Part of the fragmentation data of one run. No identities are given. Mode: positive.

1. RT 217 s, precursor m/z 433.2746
# ProductMz	RelativeIntensity
85.0384	3
95.0854	3
135.0831	6
173.0741	3
183.0610	3
207.0643	5
213.1262	4
223.0956	3
225.0775	3
234.0838	3
273.1836	3
275.0830	3
282.1410	3
303.1194	3
306.1490	3
309.2190	3
328.1069	3
349.1953	3
355.2355	3
373.8076	3
377.2278	4
383.1110	5
397.1315	3
415.2678	6
417.1805	3
431.1635	3
431.2288	8
433.2782	100

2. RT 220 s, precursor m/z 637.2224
# ProductMz	RelativeIntensity
118.0906	5
163.0848	5
184.0717	15
189.0504	7
207.0639	5
217.1325	5
297.1037	5
335.1781	9
364.1986	6
381.1977	6
440.1449	10
441.1489	15
464.7065	6
471.8166	6
481.1790	5
510.1964	5
559.1808	5
588.3147	6
610.1948	7
617.3266	5
633.8315	8
634.2697	5
634.3491	6
634.4430	6
635.2090	26
635.2863	7
635.3362	7
637.2236	100

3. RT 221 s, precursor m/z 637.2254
# ProductMz	RelativeIntensity
184.0759	26
191.0713	6
203.0677	8
247.0936	10
252.1614	6
296.0743	6
305.1018	5
315.1536	6
323.1850	7
335.1780	6
339.1780	6
343.1088	6
344.1828	6
370.1365	6
395.1892	6
408.1194	6
440.1443	25
475.1337	5
476.0709	6
496.7028	8
519.2485	5
540.7121	6
613.2037	5
633.8582	6
635.2134	33
635.2819	6
635.3688	15
637.2249	100

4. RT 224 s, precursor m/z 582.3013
# ProductMz	RelativeIntensity
86.0985	6
114.0643	5
124.9983	6
133.0646	6
156.0106	7
179.0677	5
184.0745	100
185.0789	6
195.0678	5
207.0287	5
207.0707	5
209.0865	9
227.1322	5
229.0711	7
245.1186	7
249.1359	6
251.1646	5
258.1247	6
267.2165	5
309.1693	7
368.1726	5
463.2480	10
481.2837	5
579.1943	5
579.2479	6
579.3570	42
580.3418	18
582.3033	48

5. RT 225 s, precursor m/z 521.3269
# ProductMz	RelativeIntensity
81.0691	6
149.1026	5
177.0651	7
203.0585	6
251.1653	14
265.1204	12
266.1176	7
275.1135	6
281.1425	7
294.1808	8
309.1765	6
323.1568	5
347.2213	6
366.1997	9
372.9208	5
379.0686	6
385.1241	7
386.1050	6
396.1429	6
405.1490	6
410.1634	6
411.1628	6
432.2141	7
475.2672	7
501.2311	9
518.3259	9
519.2980	32
521.3263	100

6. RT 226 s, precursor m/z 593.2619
# ProductMz	RelativeIntensity
119.0861	24
133.0672	34
137.0593	35
163.0764	23
167.0695	100
179.0683	44
181.0466	48
184.0690	31
185.0833	34
191.0710	29
205.0880	28
229.1221	45
243.1707	28
247.1336	79
248.1165	22
251.0994	30
263.0961	25
267.1575	26
273.1640	25
345.1322	26
349.1558	39
363.1708	23
385.1393	35
409.1891	35
417.1537	44
477.2446	24
541.3042	33
591.3153	89

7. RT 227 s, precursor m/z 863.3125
# ProductMz	RelativeIntensity
136.1089	10
147.0445	14
175.0419	13
177.0928	15
205.0454	18
215.0705	21
246.1564	10
313.1329	13
371.1178	11
377.2336	13
385.0601	14
385.1207	10
415.1345	11
417.1897	10
425.1496	14
435.2313	12
452.2787	11
453.1765	12
486.1836	13
521.2685	14
523.2291	11
532.3041	10
545.3676	12
622.1965	10
637.2343	14
685.3992	12
698.2820	11
863.3091	100

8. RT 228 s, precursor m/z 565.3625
# ProductMz	RelativeIntensity
119.0480	7
133.0833	8
153.0554	24
155.1008	6
163.0855	7
167.0744	7
181.0505	8
203.0692	6
205.0673	6
245.1289	5
253.0856	6
257.1134	7
287.1005	5
293.2029	6
295.1005	7
323.0939	27
324.0990	16
336.0946	7
355.1208	35
356.1211	15
385.1256	10
515.1754	7
529.2159	6
533.2018	5
563.2202	9
563.3058	18
563.3541	36
565.3602	100

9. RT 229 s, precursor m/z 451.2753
# ProductMz	RelativeIntensity
112.0906	9
121.0658	10
135.0852	10
139.0791	9
146.0909	9
155.0979	8
163.1118	10
175.1090	10
193.0847	13
209.1169	11
225.1075	10
235.0517	9
244.1041	9
245.1292	10
251.1635	10
267.1552	10
277.1360	10
302.1881	9
335.1864	14
337.6688	9
393.2284	19
417.3126	10
430.1372	8
431.2354	9
431.2577	9
433.2536	9
449.2077	25
449.2489	100

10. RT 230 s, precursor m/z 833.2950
# ProductMz	RelativeIntensity
151.0665	7
175.0373	8
179.0316	7
181.0470	19
205.0455	13
232.0783	8
290.2098	8
313.1293	8
373.1755	8
379.1348	8
395.1564	8
421.2331	8
429.1474	8
435.1049	10
436.2750	8
437.2873	10
440.2237	8
453.1615	17
458.2116	8
467.1591	9
501.1385	9
521.2134	8
621.1967	11
635.2029	11
830.4011	9
831.2829	63
831.4194	13
833.2977	100

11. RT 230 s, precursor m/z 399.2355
# ProductMz	RelativeIntensity
86.0976	9
95.0475	10
99.0436	9
107.0830	13
113.0967	10
125.0593	16
133.1005	14
143.1043	17
159.1191	10
163.1105	11
165.0953	10
170.0544	10
183.1424	9
191.1012	10
195.1009	10
211.1331	12
223.0923	9
262.0369	9
301.1161	11
302.1296	9
303.1791	10
323.1042	9
356.9955	10
363.2691	11
365.2345	10
379.2510	11
397.2195	26
399.2310	100

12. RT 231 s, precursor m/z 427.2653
# ProductMz	RelativeIntensity
117.0897	23
121.0279	12
127.0744	12
130.0125	9
151.0767	9
172.0530	13
175.0758	14
179.0692	13
220.1052	16
223.0948	9
233.0840	10
242.1308	11
260.0793	8
277.0849	11
277.1863	8
285.0214	20
324.1325	17
325.1361	21
336.1396	15
337.1403	14
353.1586	9
395.1190	19
409.1169	16
409.2234	9
425.1666	10
425.2123	12
425.2559	21
427.2700	100

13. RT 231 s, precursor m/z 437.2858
# ProductMz	RelativeIntensity
85.0579	3
113.0883	3
167.0679	4
167.1087	4
169.0858	4
191.1047	3
193.0779	3
198.0892	4
205.0892	3
205.1245	3
227.0478	3
229.1064	3
230.0834	3
233.1399	3
254.0903	3
260.1023	3
289.3105	3
321.1609	3
343.6989	3
376.2267	4
377.1935	4
377.2296	4
394.2444	4
416.6648	4
419.2573	6
435.2367	45
435.2702	62
437.2860	100

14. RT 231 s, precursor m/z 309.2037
# ProductMz	RelativeIntensity
99.0473	18
109.0933	9
123.0422	9
137.0558	10
139.0751	9
149.1011	12
161.1346	15
165.1012	16
176.1227	9
183.1363	15
187.1139	29
191.1433	12
193.1553	18
198.0698	11
205.0796	11
205.1232	21
211.1244	13
218.1693	15
221.0673	12
223.1303	39
231.1320	9
255.0464	11
270.1228	12
273.1848	10
291.1987	25
295.1547	10
307.1901	65
309.2025	100

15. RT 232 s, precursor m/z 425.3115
# ProductMz	RelativeIntensity
110.0828	11
117.0913	100
118.0962	11
125.0953	13
165.1441	12
175.1311	60
181.1236	11
187.0624	10
227.1304	14
233.1760	16
249.0839	11
253.1546	11
263.1064	12
285.0177	17
289.1479	10
294.1381	11
297.0140	10
323.1886	10
324.1383	13
326.1929	15
333.1986	15
335.1891	10
348.3091	21
356.1163	10
423.2039	26
423.2354	35
423.2699	24
425.3053	68

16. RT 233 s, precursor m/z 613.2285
# ProductMz	RelativeIntensity
137.0605	21
151.0407	25
153.0582	23
181.0499	100
182.0535	38
191.0700	31
225.0759	54
235.0704	15
263.0902	27
263.1251	20
323.0918	57
324.0946	23
325.0952	24
327.1214	17
353.1023	59
355.1168	72
356.1224	20
357.1304	23
367.1201	15
385.1325	56
387.1487	39
388.1447	25
399.1503	15
417.1539	43
418.1592	29
610.3333	29
611.2134	32
611.3469	28

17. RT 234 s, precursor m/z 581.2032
# ProductMz	RelativeIntensity
151.0404	27
153.0546	44
237.0892	7
249.0925	7
252.0777	18
253.0775	7
295.0975	7
323.0891	56
324.0999	7
336.0997	7
355.1171	59
356.1255	14
367.1150	15
368.1226	7
385.1272	25
386.1345	7
387.1435	12
463.2700	13
465.2833	8
521.3126	13
543.3497	7
561.3059	8
563.3544	9
578.2799	7
578.3357	18
579.2808	19
579.3491	100
581.2100	12

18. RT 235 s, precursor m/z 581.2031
# ProductMz	RelativeIntensity
109.1025	6
138.0396	6
151.0372	10
153.0556	49
154.0610	10
167.0645	6
177.0517	6
181.0537	7
203.0724	9
207.0681	6
209.0854	6
280.0752	7
323.0915	55
324.0925	11
325.0969	7
325.1651	8
338.1017	7
355.1162	61
356.1197	21
385.1293	41
387.1356	12
438.2582	6
463.2691	9
481.2589	8
557.2943	6
578.3373	14
579.3487	100
581.2005	7

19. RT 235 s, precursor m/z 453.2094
# ProductMz	RelativeIntensity
136.0606	5
144.1125	5
153.0880	7
229.1236	4
235.0926	12
239.0509	5
245.1423	17
251.1304	18
257.1700	5
265.1057	4
267.1475	4
291.1569	6
294.1650	6
299.1875	6
309.1695	14
335.1822	26
337.1869	5
347.1438	5
349.1963	8
393.2205	5
395.1007	5
410.2446	5
416.6982	6
433.2301	9
433.2631	11
450.2590	10
451.2669	100
453.2126	87

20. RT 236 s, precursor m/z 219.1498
# ProductMz	RelativeIntensity
100.9364	5
119.0424	9
147.0426	7
152.1097	8
161.0705	7
165.0188	7
178.0944	7
186.1341	6
189.0905	4
195.1151	6
196.9461	7
200.1162	7
200.1397	10
209.0697	13
215.0191	5
219.1497	100

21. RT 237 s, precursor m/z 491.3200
# ProductMz	RelativeIntensity
136.0642	3
137.0627	5
153.0828	3
199.1132	2
203.1399	3
213.1159	3
226.1631	4
229.2023	3
241.0768	3
246.1554	2
263.1530	3
267.1647	3
299.1434	3
303.1798	2
306.1906	3
310.6930	3
317.1765	3
341.2092	3
422.6895	3
433.2694	3
470.9972	2
475.2721	3
488.9185	3
489.2357	4
489.2550	5
489.2983	5
489.7950	3
491.3198	100

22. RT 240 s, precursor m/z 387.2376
# ProductMz	RelativeIntensity
83.0834	14
84.0524	8
97.1013	11
107.0847	13
125.0596	9
125.0967	10
139.0684	9
147.1158	9
153.0969	11
163.0598	8
188.0687	8
189.1181	13
199.0957	9
215.1659	9
225.1273	8
227.1270	11
234.1229	9
245.1470	8
253.0977	11
284.1063	13
303.1642	9
318.6896	8
359.1919	8
369.2328	11
370.2131	10
385.1879	15
385.2188	8
387.2400	100

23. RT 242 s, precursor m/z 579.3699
# ProductMz	RelativeIntensity
167.0687	5
184.0740	4
227.0828	4
279.1530	7
324.1903	4
327.1350	5
332.6861	4
333.2173	4
373.2101	5
379.1491	4
379.2003	7
413.2200	4
419.2482	5
463.2622	12
465.2990	6
490.7180	4
505.3081	5
521.3167	5
543.2404	5
559.3475	4
561.3237	5
563.3472	7
576.2429	5
576.2890	5
577.2211	7
577.2690	8
577.3319	47
579.3615	100

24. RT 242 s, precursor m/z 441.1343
# ProductMz	RelativeIntensity
108.0463	16
121.0987	12
123.0811	9
149.0903	5
153.0944	6
156.0119	19
158.0076	8
213.0809	6
233.1777	7
235.1297	9
245.0772	10
247.0912	7
263.0755	11
268.1234	29
285.0207	58
286.0211	11
287.0158	16
327.6873	6
369.1980	6
421.2574	7
423.1204	100
424.1333	19
424.2454	7
425.1277	25
425.2533	9
438.2234	7
439.2346	29
441.1309	44

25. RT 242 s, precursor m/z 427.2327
# ProductMz	RelativeIntensity
90.9531	3
107.0788	2
120.0921	2
121.0732	3
145.1040	2
149.1001	3
165.0423	2
167.1060	4
179.0420	2
213.0886	3
225.0412	3
237.1080	3
260.1022	2
263.1426	3
266.1525	3
275.1420	2
285.0248	3
294.1334	2
319.1328	2
321.1808	3
387.1215	2
389.2413	3
391.2441	3
408.2901	2
409.1659	3
411.2862	3
425.2469	17
427.2314	100

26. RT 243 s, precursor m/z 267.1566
# ProductMz	RelativeIntensity
83.0503	4
83.0849	4
85.0637	5
95.0473	5
95.0836	5
131.0067	4
137.1247	5
139.0745	7
149.0873	4
152.0825	8
153.0758	4
155.0884	4
161.1312	5
162.0593	4
185.1065	6
193.0467	5
207.1011	7
209.0759	8
209.1174	4
211.0631	4
220.1457	4
231.1391	5
246.1339	9
250.1449	5
258.1140	4
259.1217	4
263.0841	5
267.1577	100

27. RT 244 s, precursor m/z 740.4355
# ProductMz	RelativeIntensity
87.0786	7
105.0770	8
165.0467	7
167.0723	10
183.1038	6
184.0732	100
253.1753	6
270.1452	6
277.1093	6
277.1958	6
303.1289	7
309.0787	7
309.2052	6
323.0958	9
329.2034	8
359.1047	7
397.2049	8
425.3026	7
433.2799	6
441.2489	9
502.1686	7
553.2771	8
588.2051	7
711.7474	6
737.3276	8
737.3962	7
737.4710	7
740.4406	42

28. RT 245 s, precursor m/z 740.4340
# ProductMz	RelativeIntensity
125.0015	4
162.0683	3
180.0846	6
184.0746	100
185.0775	10
213.1164	4
225.0183	4
267.1172	4
271.1283	4
279.0443	4
279.1846	3
314.1570	3
335.0906	5
339.0902	4
340.1313	4
343.0903	4
355.1194	5
359.1248	4
373.1616	3
380.1269	4
403.2090	6
409.2749	4
418.2720	4
597.2670	4
737.4510	7
738.3860	4
738.4521	5
740.4373	47

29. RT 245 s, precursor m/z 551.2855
# ProductMz	RelativeIntensity
118.0700	10
124.9993	13
143.1056	12
179.1096	11
184.0755	47
205.1390	10
211.1050	8
219.1407	8
225.1068	10
245.1550	9
265.1080	12
281.1229	9
329.0828	13
335.1823	23
351.1824	15
362.2328	9
381.1715	8
402.6899	9
409.1994	9
433.2239	11
436.2752	9
491.2655	11
495.3011	11
533.3229	11
548.2967	22
548.3628	9
549.3054	100
549.3712	25

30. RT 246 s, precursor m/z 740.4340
# ProductMz	RelativeIntensity
124.9985	7
184.0740	100
185.0756	6
227.0594	4
242.1190	4
253.0924	4
283.1169	3
318.1620	3
351.1785	5
363.1791	4
382.1769	3
403.1556	4
409.2237	4
429.6559	3
455.2158	4
471.1917	5
486.3006	4
534.1522	4
545.1741	3
555.5630	3
583.2269	3
675.3158	3
705.4186	4
722.4429	4
723.4302	3
737.4224	8
738.3810	3
740.4405	64

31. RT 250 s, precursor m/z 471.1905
# ProductMz	RelativeIntensity
97.0632	8
125.0982	11
138.0989	11
141.0683	9
159.0755	8
165.0402	9
165.1302	8
173.0990	9
221.0801	8
227.0575	21
227.1218	8
245.0693	51
255.0922	8
259.0963	12
263.0834	13
273.1429	8
281.0981	8
283.0856	8
301.0933	19
319.1064	11
339.2563	9
359.1645	8
432.1983	14
454.2485	8
468.2686	24
468.7267	9
469.2466	10
471.1943	100

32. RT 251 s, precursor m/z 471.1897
# ProductMz	RelativeIntensity
147.0780	11
150.1000	12
182.1020	11
189.1142	15
213.1126	19
227.0556	29
245.0897	13
247.0780	11
252.1046	10
263.0851	20
282.0462	11
283.0919	9
285.1725	10
300.1508	9
301.0891	13
313.2010	11
351.1933	14
369.2877	10
388.1902	10
431.0859	9
435.2390	13
453.2537	15
455.2197	14
460.2370	10
468.2501	13
468.9126	9
469.2226	18
471.1927	100

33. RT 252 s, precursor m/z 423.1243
# ProductMz	RelativeIntensity
95.0871	19
108.0433	13
121.0636	18
130.0184	11
132.0119	20
139.0767	12
139.1112	48
153.0897	13
155.1023	14
156.0110	50
161.0528	13
165.0422	11
167.1162	13
171.1026	21
221.1024	13
227.1229	12
230.1373	14
235.1280	22
249.1447	18
250.0563	16
268.1280	20
285.0247	100
287.0213	45
325.1734	12
388.2536	13
397.1723	18
421.2350	38
423.1271	75

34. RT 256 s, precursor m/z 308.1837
# ProductMz	RelativeIntensity
82.0227	6
89.0622	7
98.0617	5
99.0842	11
100.0527	6
111.1143	7
119.0683	7
123.0839	4
149.1269	10
151.1113	8
165.0068	5
166.0874	5
195.1020	17
195.1491	6
209.0840	5
216.0775	5
230.1033	6
231.1779	4
279.1149	5
281.1434	4
288.1674	5
290.1792	5
291.1517	7
291.1935	9
293.2090	6
306.1098	5
306.1761	7
308.1846	100

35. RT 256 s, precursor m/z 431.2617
# ProductMz	RelativeIntensity
85.0664	4
109.0650	4
120.0149	5
125.1027	4
132.0830	4
202.0473	4
213.1082	4
227.1164	5
245.1401	7
264.0686	6
281.1598	4
289.1400	5
303.1327	5
313.1673	5
317.1675	4
333.1510	5
352.2705	4
372.2583	4
375.2091	6
377.2630	4
388.2916	5
389.2264	4
393.2484	4
399.2845	4
417.1877	4
421.4842	5
429.2307	7
431.2595	100

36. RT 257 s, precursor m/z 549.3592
# ProductMz	RelativeIntensity
99.0477	4
123.0800	3
124.9998	4
145.0659	3
161.0587	3
165.0663	3
165.0889	3
184.0751	10
215.1243	3
245.1292	3
249.1443	4
261.1444	3
269.1362	3
277.1362	6
292.1913	3
335.1353	5
349.2042	4
374.1707	2
375.2290	2
390.2112	4
401.1956	3
407.2101	3
407.2492	3
495.4628	3
546.2595	3
547.2756	13
547.3547	17
549.3616	100

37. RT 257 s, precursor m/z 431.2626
# ProductMz	RelativeIntensity
81.0742	5
83.0856	4
127.1104	4
131.0836	4
165.1226	9
181.0821	6
227.1264	5
241.1292	4
244.1241	4
245.1578	5
251.1514	4
259.1707	4
263.1462	4
307.1534	4
312.1963	5
331.1515	5
347.1015	4
357.1987	4
361.2545	5
388.2263	4
390.1936	6
393.2689	6
411.2623	4
413.2446	4
415.2435	5
429.1687	4
429.2553	9
431.2622	100

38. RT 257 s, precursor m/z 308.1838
# ProductMz	RelativeIntensity
99.0395	6
99.0817	5
112.9895	6
120.0845	6
127.0397	6
133.0980	10
134.0963	6
149.0817	7
151.1119	6
195.0991	12
208.0956	8
217.1502	5
237.0755	7
252.0695	9
259.0834	7
262.1786	7
265.1135	6
279.1948	5
285.0805	9
287.2007	6
289.1551	8
290.1846	5
291.1907	11
293.2089	14
293.3608	5
305.6785	5
306.2420	6
308.1852	100

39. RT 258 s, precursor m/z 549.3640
# ProductMz	RelativeIntensity
184.0744	11
205.0924	3
209.1168	4
223.1038	3
227.0594	3
249.1474	5
252.0909	3
267.1570	3
277.1651	4
285.0917	3
297.2523	4
320.1582	3
333.1713	3
335.1279	4
341.1475	3
369.2329	3
375.1096	3
387.1855	3
407.2127	3
448.3629	4
489.2705	3
492.3305	3
513.2377	3
518.2915	4
546.3525	3
547.2699	10
547.3627	22
549.3633	100

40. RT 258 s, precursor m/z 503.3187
# ProductMz	RelativeIntensity
89.0551	6
125.0932	7
177.1250	6
222.1189	5
245.1288	6
254.1089	6
265.1544	6
267.1570	5
277.1404	14
278.1131	5
288.1612	6
291.2550	6
293.1793	7
297.1317	9
299.1745	7
329.2367	9
343.1870	6
354.2041	6
355.2068	6
430.2608	5
435.3250	6
451.7369	8
485.2100	9
486.3016	9
487.2930	6
500.2826	8
501.2794	31
503.3175	100

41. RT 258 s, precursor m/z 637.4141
# ProductMz	RelativeIntensity
121.1029	6
151.0732	12
189.0873	6
189.1144	8
220.1224	6
222.1573	7
227.1655	7
264.1790	7
308.1841	15
309.1711	10
324.1397	6
337.0732	6
351.2134	9
367.1980	6
369.2261	8
393.2468	10
475.6600	8
550.7850	6
599.3538	7
617.3668	7
621.3278	6
633.8069	6
634.3088	10
634.3591	10
635.3142	16
635.3697	36
635.4180	12
637.4140	100

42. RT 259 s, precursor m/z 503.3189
# ProductMz	RelativeIntensity
123.0456	6
125.0968	5
127.1140	7
145.0487	4
209.0777	5
217.1379	4
219.1441	5
241.1449	5
245.1359	4
277.1323	5
283.1726	6
289.2365	5
294.1179	4
303.1760	4
375.1938	4
406.6720	4
431.3194	4
439.1193	4
461.1588	4
465.3040	4
470.2679	4
483.2704	7
483.3333	5
487.2989	5
500.3062	12
501.2581	15
501.3258	9
503.3193	100

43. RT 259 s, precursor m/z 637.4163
# ProductMz	RelativeIntensity
121.0656	4
132.0561	5
149.0571	4
150.0705	5
173.0978	4
174.1006	5
181.0449	5
186.1206	5
251.1511	5
252.0962	4
275.1515	4
305.1704	5
308.1899	8
309.1711	8
324.1301	5
349.2007	6
397.2232	5
408.0586	5
447.6649	4
479.3056	6
501.3414	4
564.2641	6
598.3606	5
619.3707	6
634.3599	5
635.2889	4
635.3740	27
637.4131	100

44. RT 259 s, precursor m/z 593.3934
# ProductMz	RelativeIntensity
83.0473	9
85.0718	6
123.0421	12
141.1290	5
155.0688	5
243.1840	8
267.1562	5
308.1769	5
309.1729	10
321.1995	6
325.1920	6
335.1797	9
379.2158	11
395.2087	8
397.1705	9
399.2345	7
417.2212	6
436.2114	6
468.2405	6
474.2559	6
476.1276	5
477.2398	10
478.2754	6
547.3536	7
590.2887	11
591.2388	6
591.3196	23
593.3861	100

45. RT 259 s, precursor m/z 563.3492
# ProductMz	RelativeIntensity
91.0502	4
119.0874	5
143.1066	4
195.0981	6
209.0765	4
230.1416	5
247.1310	4
249.1304	5
265.1363	7
281.1637	5
291.1535	8
293.1737	16
295.1755	5
308.2009	5
336.1576	5
387.2326	6
421.2367	5
447.2732	6
472.2832	5
481.3134	4
505.3291	11
507.3343	5
525.3090	5
528.3716	6
560.3331	8
561.1380	4
561.3444	35
563.3520	100

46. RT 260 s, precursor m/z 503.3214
# ProductMz	RelativeIntensity
83.0517	5
105.0812	4
116.0718	5
117.0675	5
133.1021	9
137.1349	5
145.0989	6
149.1296	5
151.0768	4
177.0538	5
191.1096	5
203.0697	4
205.1248	4
261.1377	6
299.1387	7
303.1581	6
323.0870	4
339.1113	5
341.1929	5
343.1402	5
347.1878	4
361.0784	4
469.2493	5
485.2991	8
487.2482	6
501.2772	12
501.3358	8
503.3184	100

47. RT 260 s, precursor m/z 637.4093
# ProductMz	RelativeIntensity
116.0596	4
134.1035	5
135.0446	4
163.1127	4
164.0699	4
167.1076	4
308.1771	4
310.1333	5
334.1936	4
339.1383	4
351.1747	5
351.2179	5
367.2168	6
450.2180	4
456.7981	4
473.1898	4
492.2683	5
505.2474	5
508.2357	4
573.9839	5
577.3318	6
578.2832	5
593.8681	5
620.3592	5
635.1876	6
635.3190	10
635.3772	25
637.4156	100

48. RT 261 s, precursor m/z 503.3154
# ProductMz	RelativeIntensity
85.0653	6
100.0873	6
109.0643	7
125.0942	6
127.0716	9
137.0801	6
143.1002	6
169.0742	8
192.1481	12
207.1344	9
227.1366	9
239.1329	8
261.1533	6
262.1248	7
283.0817	6
297.1313	6
299.0482	6
317.0777	6
364.2377	6
447.2999	12
465.2876	6
466.2744	7
480.3280	6
481.0718	8
485.2698	8
501.2817	18
501.3175	17
503.3186	100

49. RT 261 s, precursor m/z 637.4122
# ProductMz	RelativeIntensity
121.0798	6
155.1012	6
184.0772	6
211.0920	6
228.1262	8
249.0598	6
251.0776	6
251.1287	6
254.1068	6
291.1566	7
319.1713	6
321.2016	9
367.2232	6
371.1967	7
389.1888	8
405.2488	6
406.7026	7
435.2332	10
457.2258	6
499.6744	7
510.2097	6
616.2697	7
616.3271	6
618.3651	7
634.2986	7
634.3618	10
635.3788	42
637.4116	100

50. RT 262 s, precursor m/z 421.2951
# ProductMz	RelativeIntensity
85.0682	4
99.0801	5
103.0939	5
153.0942	6
162.0543	4
167.0642	4
181.0797	4
188.1219	8
193.1368	6
221.1453	4
222.1749	5
234.1723	4
235.0250	7
265.1849	5
289.1050	5
292.1789	4
306.1237	5
345.2433	4
361.2089	6
363.2160	6
367.6612	5
373.7310	5
382.2457	5
403.2760	11
404.0295	4
419.2437	36
419.2713	49
421.2897	100

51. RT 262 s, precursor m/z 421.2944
# ProductMz	RelativeIntensity
80.0215	6
104.1079	3
121.0530	5
123.1010	5
123.1163	4
127.0762	4
149.0169	4
155.1078	6
165.1307	4
168.1032	4
181.1133	4
189.0880	5
199.1501	4
208.1717	4
235.1306	5
236.1125	6
260.0961	4
260.1757	4
283.0551	4
287.2067	4
336.0753	4
361.2303	6
401.2256	4
403.2775	5
415.1384	6
419.2374	44
419.2766	31
421.2890	100
